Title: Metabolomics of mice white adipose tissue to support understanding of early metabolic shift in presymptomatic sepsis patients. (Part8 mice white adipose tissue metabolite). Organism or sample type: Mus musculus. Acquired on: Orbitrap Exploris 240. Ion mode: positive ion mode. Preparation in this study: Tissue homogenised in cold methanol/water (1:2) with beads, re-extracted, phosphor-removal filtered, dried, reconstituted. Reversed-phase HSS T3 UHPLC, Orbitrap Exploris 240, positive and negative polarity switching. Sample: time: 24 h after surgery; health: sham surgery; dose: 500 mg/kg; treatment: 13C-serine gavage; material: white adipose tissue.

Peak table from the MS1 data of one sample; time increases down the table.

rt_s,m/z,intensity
87,278.128,5.4e5
87,114.091,4.0e5
87,118.943,2.0e5
88,161.092,6.7e5
88,260.053,6.1e5
88,89.964,5.6e5
88,116.065,5.5e5
88,116.075,4.8e5
88,144.065,4.5e5
88,73.969,3.7e5
88,221.113,2.7e5
88,205.082,2.0e5
88,72.081,1.6e5
89,465.169,6.7e5
89,215.995,5.6e5
89,116.076,4.5e5
89,132.102,3.2e5
89,126.055,2.7e5
89,285.053,2.6e5
89,162.076,1.9e5
89,137.071,9.2e5
89,120.065,5.4e5
89,168.066,5.4e5
90,138.055,1.5e6
90,173.042,4.3e5
90,168.087,2.2e5
90,219.134,1.8e5
91,405.009,1.6e5
91,584.089,1.6e5
91,176.128,9.1e5
92,192.123,4.9e5
92,447.068,2.6e5
93,117.959,1.5e6
93,147.076,1.2e6
93,345.078,7.0e5
93,270.110,6.1e5
93,102.055,4.0e5
93,317.066,1.9e5
93,187.071,1.8e5
93,154.059,1.7e5
93,272.021,1.6e5
93,87.055,1.5e5
93,213.991,1.5e5
93,332.147,1.4e6
93,246.181,1.3e6
93,201.087,1.0e6
93,191.103,9.3e5
93,249.108,7.7e5
93,286.105,7.2e5
93,162.956,5.8e5
93,232.001,5.2e5
93,148.060,4.4e5
93,276.119,4.2e5
93,80.049,4.1e5
93,73.969,3.7e5
93,249.156,3.4e5
93,88.022,3.3e5
93,317.193,3.3e5
93,97.028,3.1e5
93,218.114,3.0e5
93,83.060,2.1e5
93,244.166,2.1e5
93,179.049,2.1e5
93,163.940,2.1e5
93,200.103,2.0e5
93,481.014,2.0e5
93,252.144,2.0e5
93,172.992,1.9e5
93,250.086,1.7e5
93,161.092,1.7e5
93,374.215,1.6e5
93,262.103,1.5e5
95,118.086,1.6e6
95,255.145,2.4e5
95,120.102,5.8e5
95,215.016,5.0e5
95,242.087,2.9e5
95,193.064,2.6e5
95,169.097,2.4e5
95,230.990,1.6e5
96,102.091,2.2e5
97,361.165,8.7e5
97,459.184,6.0e5
97,521.106,5.5e5
97,252.078,3.5e5
97,513.103,2.5e5
97,302.026,2.2e5
97,277.103,5.5e5
97,259.093,4.3e5
97,292.018,2.2e5
97,113.060,2.1e5
98,246.091,1.6e5
99,88.076,2.6e5
99,175.108,2.0e5
100,217.118,3.3e5
101,188.115,9.5e5
101,375.224,7.0e5
102,74.096,9.8e5
104,248.113,8.4e5
105,127.073,4.6e5
105,80.049,8.8e5
106,357.250,1.6e5
107,187.108,9.7e5
107,232.129,7.6e5
107,317.193,4.8e5
107,88.076,2.4e5
107,173.092,1.7e5
107,179.128,1.7e5
107,119.959,1.5e5
108,216.140,1.4e6
108,431.272,3.4e5
108,305.182,3.2e5
108,360.224,1.8e5
109,324.059,7.4e5
109,81.047,2.8e5
109,112.050,1.6e5
109,229.118,1.6e5
109,255.098,8.9e5
109,123.055,6.6e5
109,73.084,5.5e5
109,405.155,3.4e5
109,369.188,2.8e5
109,253.130,2.0e5
110,218.011,5.9e5
110,289.084,2.0e5
111,278.153,2.9e5
111,389.104,2.1e5
111,80.053,3.3e5
111,177.087,3.1e5
112,104.071,1.5e6
112,122.071,1.0e6
112,144.048,3.5e5
112,287.117,2.1e5
112,347.204,1.9e5
113,222.112,1.2e6
113,132.077,5.7e5
113,97.028,4.7e5
113,289.187,3.1e5
113,255.145,2.0e5
113,374.215,1.5e5
114,180.069,6.7e5
114,256.275,4.9e5
114,245.113,4.8e5
114,167.091,4.7e5
114,140.143,2.1e5
114,88.039,2.1e5
114,213.016,2.0e5
114,267.137,1.4e6
114,246.156,5.9e5
115,134.081,5.7e5
115,132.958,3.2e5
115,185.128,3.2e5
115,369.250,3.2e5
116,84.044,8.0e5
116,145.050,4.7e5
117,173.092,2.9e5
118,217.068,1.4e6
118,180.087,3.8e5
118,246.181,3.6e5
118,85.028,1.9e5
118,375.199,1.8e5
119,223.148,4.9e5
119,163.060,1.7e5
120,146.027,2.5e5
121,130.086,2.0e5
121,231.170,4.3e5
121,317.218,1.5e5
122,388.230,6.4e5
122,264.873,2.9e5
122,263.889,2.4e5
122,233.149,2.1e5
122,150.969,1.8e5
122,279.156,1.6e5
124,118.086,9.3e5
124,89.964,6.5e5
124,232.165,2.5e5
124,144.066,1.6e6
124,102.055,2.1e5
125,189.073,3.2e5
126,190.964,1.0e6
126,162.969,2.8e5
126,144.958,2.4e5
126,308.899,2.0e5
128,264.101,3.6e5
128,484.117,1.9e5
128,161.131,2.8e5
128,83.049,1.8e5
128,119.959,1.6e5
129,147.076,2.9e5
130,73.969,3.3e5
130,176.984,2.2e5
130,230.113,1.8e5
131,114.091,2.4e5
131,118.086,9.6e5
132,201.123,1.7e5
133,112.050,1.5e5
133,123.055,1.8e5
134,112.051,3.8e5
135,141.959,1.9e5
136,235.640,3.5e5
